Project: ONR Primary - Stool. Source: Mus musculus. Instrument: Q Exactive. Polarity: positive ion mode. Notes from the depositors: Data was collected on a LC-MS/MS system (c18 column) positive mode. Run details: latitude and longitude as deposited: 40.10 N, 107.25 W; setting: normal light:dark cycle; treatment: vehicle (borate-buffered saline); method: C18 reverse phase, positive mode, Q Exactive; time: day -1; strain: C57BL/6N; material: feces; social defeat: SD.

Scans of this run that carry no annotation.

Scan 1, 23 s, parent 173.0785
131.9305=5;131.9741=8;149.9408=13;173.0783=100

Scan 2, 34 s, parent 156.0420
58.9598=5;72.9374=48;74.0967=8;74.9379=6;90.9478=6;113.9636=64;114.9655=8;115.9642=11;131.9742=10;132.9598=7;156.0422=100

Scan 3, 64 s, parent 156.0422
72.9375=36;74.0967=13;90.9481=10;113.9636=50;115.9643=8;131.9745=28;156.0423=100

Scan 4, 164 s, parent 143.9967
56.9652=1;71.9520=2;78.9973=3;84.9598=100;97.0077=12;102.0134=3;102.9703=18;113.0474=1;120.0236=19;120.9807=9;121.9663=2;122.0192=76;134.0125=3

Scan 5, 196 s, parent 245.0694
54.0290=6;88.9656=5;189.0447=6;227.0596=55;245.0696=100

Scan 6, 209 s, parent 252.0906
55.5581=5;70.4680=6;85.2479=7;229.0753=100;247.0859=29

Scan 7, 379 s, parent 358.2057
78.9144=5;119.9592=5;142.0262=5;165.9776=5;317.1786=34;335.1901=100;336.1926=7;353.2003=21

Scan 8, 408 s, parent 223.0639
54.9831=43;59.9458=46;141.1135=57;223.0636=100

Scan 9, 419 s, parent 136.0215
69.0305=4;70.9418=3;107.0857=5;136.0216=100

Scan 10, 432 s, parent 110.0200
67.0546=2;69.0450=2;72.9373=7;77.9991=4;86.0066=1;87.0041=100;90.9477=3;91.9116=1;96.0093=15

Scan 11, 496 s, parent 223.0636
55.7078=20;60.5044=20;69.5840=21;78.4447=22;87.6133=23;96.6047=24;98.2810=23;104.4738=21;141.2851=24;223.0637=100

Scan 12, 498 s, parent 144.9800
62.9295=20;103.9556=14;121.9662=100;131.9619=1;144.9821=3

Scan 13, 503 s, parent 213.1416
69.0681=4;88.0761=7;90.9039=7;122.1320=5;129.0480=5;131.9297=51;145.0427=11;149.9403=100;154.1638=5;179.0991=6;213.1418=60

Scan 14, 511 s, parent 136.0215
70.9419=2;94.9003=4;95.0602=2;109.0760=10;136.0217=100

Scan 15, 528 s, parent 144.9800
62.9295=18;103.9556=15;121.9662=100;144.9822=3

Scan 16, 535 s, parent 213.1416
88.0758=5;90.9032=7;105.8834=4;131.9297=42;145.0429=14;149.9404=100;167.9505=6;189.2373=4;191.2323=5;213.1419=39

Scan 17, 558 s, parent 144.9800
62.9295=21;103.9557=13;121.9662=100;144.9822=4

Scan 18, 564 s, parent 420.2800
166.0478=4;251.0813=11;266.8625=5;276.9306=5;321.1601=100;322.1599=8;350.2018=5;393.7559=6;420.2780=31

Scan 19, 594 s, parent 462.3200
58.0455=6;70.8856=6;222.0229=7;251.0824=15;258.2441=7;363.2068=100;462.3248=14

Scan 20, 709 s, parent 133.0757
62.9295=8;64.9276=100;82.9378=1;89.0019=2;93.0446=4;105.9537=11;110.0599=6;121.9661=2;122.9698=6;123.9644=81;133.0760=22
